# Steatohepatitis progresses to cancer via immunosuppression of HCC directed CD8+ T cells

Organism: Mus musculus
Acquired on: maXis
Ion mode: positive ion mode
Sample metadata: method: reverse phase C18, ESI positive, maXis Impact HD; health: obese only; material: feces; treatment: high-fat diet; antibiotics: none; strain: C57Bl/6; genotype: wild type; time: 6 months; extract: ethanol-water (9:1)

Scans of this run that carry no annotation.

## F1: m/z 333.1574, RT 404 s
111.0237: 5
147.0299: 5
170.9981: 6
191.0401: 8
228.0585: 8
237.1494: 5
276.1144: 5
279.0415: 7
324.1596: 5
333.1579: 100

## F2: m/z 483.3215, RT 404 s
109.1028: 15
151.1471: 12
205.0979: 21
209.1519: 15
279.2307: 100
280.2333: 19
299.2589: 13
313.2681: 11
481.2294: 12
481.2742: 13

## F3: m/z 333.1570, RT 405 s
131.0015: 16
143.0044: 11
191.0390: 11
192.0469: 10
228.0564: 21
237.0647: 10
303.1829: 14
311.3770: 10
329.1928: 11
333.1534: 100

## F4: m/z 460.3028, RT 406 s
164.0134: 19
164.0365: 29
169.1190: 18
279.2316: 100
285.2435: 34
297.2464: 35
299.2560: 50
357.2713: 17
358.2814: 20
379.2526: 17

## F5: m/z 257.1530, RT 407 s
107.0826: 18
164.0712: 10
173.0622: 12
177.0840: 13
216.1281: 11
225.1343: 87
234.1367: 100
237.0732: 12
237.1405: 53
246.1461: 71

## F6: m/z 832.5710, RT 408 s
299.2578: 100
300.2617: 18
437.1913: 7
440.2775: 85
441.2800: 18

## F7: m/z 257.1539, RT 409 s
107.0869: 18
170.0798: 24
216.1225: 21
225.1281: 22
233.1303: 100
234.1380: 76
237.1400: 22
240.2161: 19
246.1517: 26
255.1451: 24

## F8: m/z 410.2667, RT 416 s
138.1045: 14
238.2526: 61
277.2138: 14
329.2424: 38
330.2306: 13
347.2559: 40
348.2660: 20
392.2554: 14
408.2805: 21
410.2646: 100

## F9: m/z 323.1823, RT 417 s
161.1401: 7
196.1232: 7
208.0314: 8
229.0463: 6
229.0759: 6
271.9484: 8
279.1944: 6
296.0919: 6
305.2328: 7
323.1821: 100

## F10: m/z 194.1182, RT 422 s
116.9666: 7
135.0468: 30
144.9810: 8
153.9461: 8
154.9637: 16
170.9845: 6
172.9893: 7
177.0010: 8
194.1144: 100

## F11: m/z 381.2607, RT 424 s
129.0698: 6
137.1377: 6
203.1435: 6
220.1705: 6
229.1956: 6
317.1918: 6
350.7418: 8
370.7297: 6
379.2420: 23
381.2618: 100

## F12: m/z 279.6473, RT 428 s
86.0979: 61
124.9986: 45
154.9437: 34
167.0452: 22
181.0274: 43
184.0758: 100
213.9660: 28
240.0983: 92
241.1016: 31
270.1546: 24

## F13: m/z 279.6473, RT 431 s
81.0704: 55
85.0679: 59
118.9205: 45
133.1015: 46
136.0654: 45
184.0741: 82
203.0770: 51
210.9322: 45
228.9771: 100
240.0967: 66

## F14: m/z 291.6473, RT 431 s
104.1088: 19
105.0728: 11
118.9214: 11
125.0038: 12
162.9446: 14
166.0637: 14
184.0753: 90
198.9673: 20
240.0984: 100
241.1034: 15

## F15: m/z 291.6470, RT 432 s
104.1062: 36
125.0000: 100
136.9296: 18
162.9495: 21
172.9500: 21
184.0768: 49
202.0502: 18
222.1031: 17
240.1035: 75
257.1948: 17

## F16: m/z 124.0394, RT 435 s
113.9619: 5
124.0391: 100

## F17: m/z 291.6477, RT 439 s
86.0990: 26
104.1084: 56
107.0865: 15
180.9590: 32
184.0720: 100
185.0749: 14
198.9692: 14
240.1008: 26
258.0353: 14
283.1472: 19

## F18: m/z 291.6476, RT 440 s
104.1068: 100
118.9209: 35
180.9607: 53
184.0701: 89
187.1454: 30
198.9642: 36
216.9778: 33
226.0154: 36
228.9793: 32
240.1021: 61

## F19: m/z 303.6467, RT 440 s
104.0955: 72
113.0623: 100
114.0613: 57
124.9996: 57
131.0853: 60
207.1295: 60
212.2353: 91
284.2967: 77
292.1667: 74
297.9552: 60

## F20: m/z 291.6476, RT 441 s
104.1103: 83
118.9230: 78
119.0859: 67
124.9998: 65
180.9618: 72
218.8662: 72
256.2386: 91
271.1183: 87
275.1924: 100
283.1248: 78

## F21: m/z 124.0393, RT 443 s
123.0564: 20
124.0393: 100
124.0878: 29
124.1131: 2

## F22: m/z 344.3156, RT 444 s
129.0520: 10
184.0728: 15
253.2661: 9
270.2704: 9
282.2775: 45
300.2867: 21
301.2972: 8
307.1655: 8
307.2675: 15
344.3153: 100

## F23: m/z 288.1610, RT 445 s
86.0980: 16
124.9974: 27
181.0247: 26
184.0745: 100
185.0749: 23
240.0985: 81
256.1265: 14
267.7694: 14
270.1500: 16
277.1522: 42

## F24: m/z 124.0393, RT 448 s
123.0542: 20
124.0150: 4
124.0395: 100
124.0864: 32

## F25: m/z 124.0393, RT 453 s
115.9717: 8
124.0393: 100

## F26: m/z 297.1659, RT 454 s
184.0736: 80
223.9986: 46
239.2379: 79
240.1001: 48
256.0045: 78
268.1490: 51
274.0145: 72
277.1531: 100
286.1640: 42
295.1538: 64

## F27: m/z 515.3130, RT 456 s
104.1076: 69
184.0742: 9
313.2774: 10
459.2465: 100
460.2531: 29
478.3249: 13
496.3489: 9
513.3064: 9
513.3481: 10
515.3145: 73

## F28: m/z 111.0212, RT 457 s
79.9988: 11
87.0061: 45
88.0061: 17
93.0033: 9
97.0106: 100
99.0131: 14
100.0149: 8
106.0132: 23
107.0145: 9
109.0201: 34

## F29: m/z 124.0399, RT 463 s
101.9508: 3
124.0399: 100

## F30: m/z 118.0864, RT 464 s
94.0109: 13
118.0865: 100
